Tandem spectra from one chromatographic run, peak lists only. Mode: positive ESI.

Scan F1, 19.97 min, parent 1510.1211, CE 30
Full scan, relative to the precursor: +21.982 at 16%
184.0728|100

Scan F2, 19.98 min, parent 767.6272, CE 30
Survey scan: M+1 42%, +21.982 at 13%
86.0963|7
184.0729|100

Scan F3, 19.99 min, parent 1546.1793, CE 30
124.9995|5
184.0729|100
185.0768|6

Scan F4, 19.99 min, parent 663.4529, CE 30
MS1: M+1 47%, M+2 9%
55.0298|4
57.0700|8
327.0772|4
383.1391|24
439.2004|50
495.2640|100
551.3263|37
607.3900|9

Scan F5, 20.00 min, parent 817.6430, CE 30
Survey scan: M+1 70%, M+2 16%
86.0961|6
184.0728|100

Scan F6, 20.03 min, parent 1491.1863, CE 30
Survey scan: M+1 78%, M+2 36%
124.9998|5
184.0728|100

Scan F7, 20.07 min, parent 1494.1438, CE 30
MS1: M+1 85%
124.9998|5
184.0727|100

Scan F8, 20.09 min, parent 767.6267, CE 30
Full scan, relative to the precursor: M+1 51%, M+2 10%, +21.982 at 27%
86.0963|6
184.0729|100

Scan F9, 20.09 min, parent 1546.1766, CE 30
124.9997|5
184.0729|100

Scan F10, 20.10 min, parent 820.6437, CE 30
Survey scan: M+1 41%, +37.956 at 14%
86.0962|7
184.0728|100

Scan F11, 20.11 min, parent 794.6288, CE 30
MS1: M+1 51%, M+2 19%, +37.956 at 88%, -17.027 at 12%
86.0962|7
184.0729|100
653.5399|4

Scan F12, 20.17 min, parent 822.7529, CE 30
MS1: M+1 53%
79.9308|6
92.0107|26
184.0728|100
185.0772|20
186.0777|7
322.1497|7
345.8702|7
423.3229|7
549.4827|8
601.4073|8

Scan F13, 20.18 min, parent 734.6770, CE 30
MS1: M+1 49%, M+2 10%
86.0963|6
184.0729|100

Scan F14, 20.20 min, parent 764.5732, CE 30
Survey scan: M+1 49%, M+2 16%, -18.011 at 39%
60.0808|5
102.1276|100
184.0731|9
387.2880|5

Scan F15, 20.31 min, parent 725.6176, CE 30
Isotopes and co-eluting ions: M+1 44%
86.0963|6
184.0729|100

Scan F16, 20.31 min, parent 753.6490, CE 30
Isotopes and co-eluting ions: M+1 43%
86.0963|7
184.0729|100

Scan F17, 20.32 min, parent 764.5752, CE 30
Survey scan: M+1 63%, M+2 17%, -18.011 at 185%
102.1276|100
184.0737|10

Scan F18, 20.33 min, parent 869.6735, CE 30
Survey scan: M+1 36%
62.9997|4
88.1005|5
92.0107|15
102.1276|100
215.8090|5
341.3048|10
627.5264|16
744.0282|7
806.2828|6

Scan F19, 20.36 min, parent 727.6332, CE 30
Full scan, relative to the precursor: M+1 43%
86.0963|6
184.0729|100
185.0765|14
264.2675|10

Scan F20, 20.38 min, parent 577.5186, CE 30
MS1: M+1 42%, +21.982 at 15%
55.0543|45
57.0701|98
67.0540|68
69.0697|75
71.0853|82
81.0697|100
83.0856|73
92.0108|36
95.0853|89
135.1158|49
316.3918|30
328.2093|38
461.3164|39
577.5230|73

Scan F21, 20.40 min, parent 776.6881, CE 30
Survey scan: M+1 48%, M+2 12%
86.0962|7
184.0729|100
185.0759|6

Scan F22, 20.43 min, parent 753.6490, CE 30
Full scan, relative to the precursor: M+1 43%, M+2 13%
86.0963|7
184.0730|100

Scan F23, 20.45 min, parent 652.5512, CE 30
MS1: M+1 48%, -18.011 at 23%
88.1119|89
92.0108|100
95.1002|44
397.8611|52
531.2968|58

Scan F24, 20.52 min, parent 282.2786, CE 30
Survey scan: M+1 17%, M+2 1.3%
54.8936|5
92.0099|7
124.8552|7
139.0552|7
150.1344|6
157.8487|7
282.2767|100

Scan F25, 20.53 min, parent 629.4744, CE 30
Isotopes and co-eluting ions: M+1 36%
81.0697|16
92.0108|50
121.1004|20
248.8301|15
353.2682|26
375.2480|22
561.4304|16
629.4700|100

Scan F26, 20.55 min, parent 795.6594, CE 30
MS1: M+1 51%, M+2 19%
86.0963|7
184.0729|100

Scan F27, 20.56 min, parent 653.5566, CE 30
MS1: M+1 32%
78.9627|35
90.0526|34
91.9201|39
92.0075|79
92.0121|53
93.0296|43
116.1100|36
116.1431|100
117.1468|52
208.7668|35
211.8824|35
231.2079|34
231.8765|38
353.9523|38
409.4662|38
515.4478|43

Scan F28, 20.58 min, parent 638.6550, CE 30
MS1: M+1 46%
102.1276|100

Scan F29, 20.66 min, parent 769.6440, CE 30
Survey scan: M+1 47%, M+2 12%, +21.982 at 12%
86.0963|7
184.0729|100

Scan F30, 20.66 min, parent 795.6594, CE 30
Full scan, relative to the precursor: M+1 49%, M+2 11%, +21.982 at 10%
86.0963|7
184.0729|100

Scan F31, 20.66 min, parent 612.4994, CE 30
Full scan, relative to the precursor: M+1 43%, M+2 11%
92.0071|96
92.0130|100
119.9473|37
279.9390|61
297.0547|48
388.0653|49

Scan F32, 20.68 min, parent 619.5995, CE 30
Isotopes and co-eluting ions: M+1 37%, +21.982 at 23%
92.0086|100
92.0137|47
117.8510|42
239.7279|38
494.7292|48

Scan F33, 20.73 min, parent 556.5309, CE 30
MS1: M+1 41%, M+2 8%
55.0542|25
57.0699|30
67.0542|48
69.0696|45
81.0699|54
82.0760|24
83.0853|29
92.0069|24
92.0114|69
93.0699|35
95.0853|69
96.0916|21
97.1011|28
109.1011|41
121.1006|41
123.1166|28
554.6283|23
556.5297|100

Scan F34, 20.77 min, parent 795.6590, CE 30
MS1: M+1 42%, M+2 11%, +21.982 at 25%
86.0962|7
92.0092|4
184.0728|100

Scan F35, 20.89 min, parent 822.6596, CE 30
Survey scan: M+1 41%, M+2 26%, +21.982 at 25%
86.0962|7
184.0728|100

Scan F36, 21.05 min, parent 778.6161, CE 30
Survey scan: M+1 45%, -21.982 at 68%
75.9650|3
81.0700|3
92.0053|3
92.0107|9
93.0700|3
184.0741|4
203.1418|3
387.2886|4
432.6789|3
432.9252|3
460.1874|3
778.6132|100

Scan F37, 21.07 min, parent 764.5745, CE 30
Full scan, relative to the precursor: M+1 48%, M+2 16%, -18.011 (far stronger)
92.0105|9
102.1275|100
264.2671|5
338.0868|4
493.3907|7
556.7691|5
645.1124|4

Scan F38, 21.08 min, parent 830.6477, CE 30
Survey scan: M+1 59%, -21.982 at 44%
92.0071|14
92.0114|26
253.0706|11
410.0002|13
472.6619|13
830.6469|100

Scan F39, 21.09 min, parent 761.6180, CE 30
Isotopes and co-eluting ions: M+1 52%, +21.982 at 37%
92.0084|23
102.9881|25
111.0307|22
121.1004|23
140.1393|24
184.0730|100
215.1904|25
230.1853|25
255.0316|27
264.9587|23
327.6837|28
363.2880|59
497.7654|34
662.3817|29

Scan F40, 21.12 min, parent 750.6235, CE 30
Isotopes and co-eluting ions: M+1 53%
71.1049|7
88.1119|100
92.0093|23
170.0127|6
750.6169|18

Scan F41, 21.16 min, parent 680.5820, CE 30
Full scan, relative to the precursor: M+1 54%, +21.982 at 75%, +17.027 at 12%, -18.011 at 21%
88.1121|52
92.0070|76
92.0129|100
102.1272|50
175.1637|44
234.0242|55
276.2837|45
286.1343|58
377.9848|51
512.2458|51

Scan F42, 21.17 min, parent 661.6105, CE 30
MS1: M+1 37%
50.0754|22
92.0107|100
236.1322|33
352.0771|30
390.7703|30
460.1134|33
552.9974|36
635.6906|35
658.9297|32

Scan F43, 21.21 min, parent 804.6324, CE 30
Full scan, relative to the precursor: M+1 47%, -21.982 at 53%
118.8706|6
184.0728|14
218.0350|7
301.1393|8
413.2661|25
414.2664|27
575.2288|8
623.4521|8
804.6298|100

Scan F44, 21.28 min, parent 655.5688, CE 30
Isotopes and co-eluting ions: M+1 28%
71.0490|67
90.0761|32
92.0104|39
95.0857|43
196.7867|31
197.1302|36
382.3022|71
383.3056|100
384.3074|48

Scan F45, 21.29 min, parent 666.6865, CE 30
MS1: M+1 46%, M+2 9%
102.1276|100

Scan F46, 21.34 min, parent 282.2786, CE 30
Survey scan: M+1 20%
92.0116|47
112.1467|47
121.0197|39
133.0530|43
163.9397|45
175.0028|41
282.2753|100

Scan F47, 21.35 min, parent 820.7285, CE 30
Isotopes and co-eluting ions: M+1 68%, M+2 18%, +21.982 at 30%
86.0963|6
92.0091|7
164.0084|5
184.0735|100
679.5563|4

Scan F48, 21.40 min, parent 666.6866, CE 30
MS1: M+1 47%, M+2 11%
102.1276|100

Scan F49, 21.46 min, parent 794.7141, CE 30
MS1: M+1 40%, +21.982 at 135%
86.0963|7
92.0070|7
92.0121|7
184.0736|100

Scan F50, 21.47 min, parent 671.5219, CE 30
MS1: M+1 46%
67.9606|22
92.0117|27
100.9409|28
202.9085|26
347.7576|28
548.5229|30
671.5135|100

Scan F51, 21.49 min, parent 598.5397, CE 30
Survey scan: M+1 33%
73.0366|30
75.9056|27
92.0077|78
92.0137|43
100.9077|25
102.1271|26
543.4895|29
552.1408|36
598.5373|100

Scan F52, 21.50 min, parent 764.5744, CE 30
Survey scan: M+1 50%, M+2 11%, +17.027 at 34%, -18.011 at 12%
92.0078|5
102.1276|100
367.2465|5
398.8472|5
694.9564|5

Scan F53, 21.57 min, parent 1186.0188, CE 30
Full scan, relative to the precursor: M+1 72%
144.0044|6
165.8436|7
231.7815|6
591.4939|38
617.5097|100
718.1814|8

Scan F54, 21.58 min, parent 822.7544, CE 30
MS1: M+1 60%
76.0642|68
88.1118|100
90.9622|60
92.0090|72
167.8958|80
184.0740|74
207.1486|65
354.7940|67
456.0769|65
526.7639|79

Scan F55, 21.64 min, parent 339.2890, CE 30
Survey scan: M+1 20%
55.0545|36
57.0336|26
57.0701|33
67.0541|36
69.0699|70
71.0853|14
81.0696|41
83.0854|63
92.0125|23
95.0853|43
97.0648|12
97.1011|27
109.1010|26
121.1007|23
123.1164|12
135.1167|26
149.0246|13
245.1887|12
275.8492|14
283.1693|29
339.2908|100

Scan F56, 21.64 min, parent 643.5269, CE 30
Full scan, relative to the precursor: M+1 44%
68.0904|14
92.0116|18
127.1013|16
202.0285|16
228.8162|21
387.2621|16
508.3976|18
508.5638|19
643.5218|100

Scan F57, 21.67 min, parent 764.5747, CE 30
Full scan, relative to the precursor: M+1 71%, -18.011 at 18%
63.9629|5
102.1276|100
105.1221|5
123.9546|4
234.2483|6
375.7336|5

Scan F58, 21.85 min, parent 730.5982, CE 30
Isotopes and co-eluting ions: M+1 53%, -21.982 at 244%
65.9848|48
71.0492|98
81.0697|73
91.0545|58
92.0118|72
95.0854|100
119.0855|53
133.1005|57
293.8203|57
383.3135|76
386.3673|55
387.4788|57
679.2446|64
694.3850|64

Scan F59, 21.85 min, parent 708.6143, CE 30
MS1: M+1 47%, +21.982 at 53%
66.0086|35
88.1118|85
92.0104|100
226.7472|42
265.9480|43
344.0237|41
631.1312|49

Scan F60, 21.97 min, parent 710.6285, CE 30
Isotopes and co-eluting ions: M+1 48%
57.0699|6
74.0964|100

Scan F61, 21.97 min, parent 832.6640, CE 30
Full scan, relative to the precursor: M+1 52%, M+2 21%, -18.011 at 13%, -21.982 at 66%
92.0103|51
289.2464|26
309.6794|27
657.7769|33
772.6198|29
832.6602|100

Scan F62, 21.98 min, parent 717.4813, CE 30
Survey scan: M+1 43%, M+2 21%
57.9784|13
66.9558|11
74.0964|16
80.9478|100
215.2449|14
659.5238|22
659.6540|16
697.0496|15

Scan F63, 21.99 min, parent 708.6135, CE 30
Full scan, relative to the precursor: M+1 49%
73.9868|37
77.9866|37
92.0072|100
232.2819|50
250.1065|48
582.4266|47

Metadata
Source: Mus musculus
Mass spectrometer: Thermo Q Exactive Orbitrap
Time: 96 h
Material: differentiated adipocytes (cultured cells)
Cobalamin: 500 nM
Treatment: iso-FA 16:0[D7] tracer
Strain: 3T3-L1
Dose: 100 uM
Genotype: Bckdha knockout
Dataset: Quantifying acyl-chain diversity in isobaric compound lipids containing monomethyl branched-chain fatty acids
